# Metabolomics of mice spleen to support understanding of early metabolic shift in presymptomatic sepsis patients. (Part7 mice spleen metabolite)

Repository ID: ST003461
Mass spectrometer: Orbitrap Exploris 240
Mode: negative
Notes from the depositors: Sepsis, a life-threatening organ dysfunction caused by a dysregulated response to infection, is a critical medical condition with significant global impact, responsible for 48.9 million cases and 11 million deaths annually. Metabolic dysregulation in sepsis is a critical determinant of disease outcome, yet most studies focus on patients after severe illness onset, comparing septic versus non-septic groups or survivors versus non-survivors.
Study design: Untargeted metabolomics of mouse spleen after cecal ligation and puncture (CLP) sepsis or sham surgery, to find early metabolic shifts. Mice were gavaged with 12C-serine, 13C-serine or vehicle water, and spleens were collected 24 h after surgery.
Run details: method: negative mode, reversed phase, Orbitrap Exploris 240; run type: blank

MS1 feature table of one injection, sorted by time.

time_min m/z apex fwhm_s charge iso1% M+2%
10.21 223.901 9.8e4 3 - - -
10.21 251.915 3.8e4 26 - - -
10.21 325.907 3.7e4 14 - - -
10.21 276.896 3.5e4 7 - - -
10.21 147.935 3.2e4 8 - - -
10.21 657.717 3.2e4 11 - - -
10.21 451.808 3.1e4 3 - - -
10.21 319.890 3.0e4 5 - - -
10.21 330.899 2.7e4 14 - - -
10.21 328.891 2.7e4 5 - - -
10.22 175.962 5.4e4 26 - - -
10.22 146.884 4.1e4 23 - - -
10.22 132.923 3.3e4 30 - - -
10.22 522.776 3.1e4 5 - - -
10.22 290.890 2.4e4 12 - - -
10.23 349.903 5.0e4 94 - - -
10.23 104.929 4.5e4 84 - - -
10.23 624.755 4.3e4 109 - - -
10.23 641.777 3.5e4 7 - - -
10.23 350.858 3.5e4 5 - - -
10.23 488.779 3.4e4 6 - - -
10.23 302.874 3.3e4 8 - - -
10.23 309.174 3.1e4 5 - - -
10.23 498.850 2.7e4 5 - - -
10.23 258.890 2.4e4 4 - - -
10.25 271.874 3.5e4 22 - - -
10.25 327.906 3.4e4 12 - - -
10.25 320.834 3.1e4 14 - - -
10.25 602.765 2.7e4 9 - - -
10.25 324.846 2.5e4 5 - - -
10.26 616.767 3.6e4 5 - - -
10.26 778.710 3.3e4 18 - - -
10.26 355.849 3.1e4 7 - - -
10.26 500.784 2.6e4 7 - - -
10.27 261.889 3.5e4 15 - - -
10.27 130.984 3.2e4 11 - - -
10.27 114.949 3.0e4 5 - - -
10.27 202.929 3.0e4 19 - - -
10.27 557.813 2.6e4 5 - - -
10.27 218.952 2.5e4 5 - - -
